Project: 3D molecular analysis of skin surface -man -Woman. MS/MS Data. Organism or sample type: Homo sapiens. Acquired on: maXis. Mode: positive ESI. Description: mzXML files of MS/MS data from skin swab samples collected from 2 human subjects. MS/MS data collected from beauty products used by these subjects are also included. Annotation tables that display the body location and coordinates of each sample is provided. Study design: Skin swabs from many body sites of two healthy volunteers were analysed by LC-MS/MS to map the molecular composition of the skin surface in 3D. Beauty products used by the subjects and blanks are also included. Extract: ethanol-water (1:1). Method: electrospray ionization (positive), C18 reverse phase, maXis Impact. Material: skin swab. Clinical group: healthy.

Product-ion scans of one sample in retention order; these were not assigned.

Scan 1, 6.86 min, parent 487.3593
dominant (> 50 %): 487.357
minor (4–15 %): 166.095 205.057 209.049 213.103 215.030 251.773 252.120 309.955 401.227 426.335 430.219 464.918 471.196

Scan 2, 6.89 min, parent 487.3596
dominant (> 50 %): 487.361
major (15–50 %): 117.091 128.155 141.066 249.228 303.185 314.280 338.989 434.200 440.234 454.236 468.332 469.349 485.256

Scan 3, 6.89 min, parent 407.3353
dominant (> 50 %): 407.337
major (15–50 %): 113.139 178.119 239.147 257.258 269.186 301.282 301.856 318.304 320.121 350.246 351.269 364.201 387.710

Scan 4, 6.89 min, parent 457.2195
dominant (> 50 %): 194.102 195.123 198.774 219.065 227.189 293.209 321.212 324.243 338.308 378.199 401.155 435.760 454.288 454.393

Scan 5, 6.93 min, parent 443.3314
dominant (> 50 %): 443.337
minor (4–15 %): 135.131 145.101 244.111 255.217 336.378 348.197 366.125 381.321 383.189 383.294 423.751 441.255 441.380

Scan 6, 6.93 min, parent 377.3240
dominant (> 50 %): 133.086 144.993 149.120 195.129 197.133 201.138 229.083 291.174 292.157 313.170 316.248 375.117 375.248 377.325

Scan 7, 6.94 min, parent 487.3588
dominant (> 50 %): 487.355
major (15–50 %): 192.105 372.254 375.232 433.354 481.272 485.297
minor (4–15 %): 225.184 267.237 309.213 330.205 455.322 467.795 471.248

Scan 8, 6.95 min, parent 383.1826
dominant (> 50 %): 383.183
minor (4–15 %): 139.146 185.144 213.052 240.073 301.710 313.205 325.192 341.218 366.371 367.371 372.911 381.291 381.356

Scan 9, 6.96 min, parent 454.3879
dominant (> 50 %): 454.390
major (15–50 %): 109.103 151.117 191.171 307.194 315.173 331.186 377.325 385.182 395.309 399.240 414.794 435.287 440.313

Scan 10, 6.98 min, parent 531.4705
dominant (> 50 %): 531.471
major (15–50 %): 160.135 398.367 529.351
minor (4–15 %): 147.119 189.165 202.999 214.173 249.184 297.270 389.271 423.153 524.837 527.789

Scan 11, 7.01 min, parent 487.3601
dominant (> 50 %): 487.363
minor (4–15 %): 115.873 181.104 184.224 189.121 211.210 233.943 287.150 293.174 348.312 415.309 429.378 454.337 484.392

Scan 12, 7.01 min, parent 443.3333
dominant (> 50 %): 443.334
minor (4–15 %): 155.041 160.988 209.158 233.161 258.131 298.178 303.299 360.197 363.301 381.228 405.167 423.362 427.215
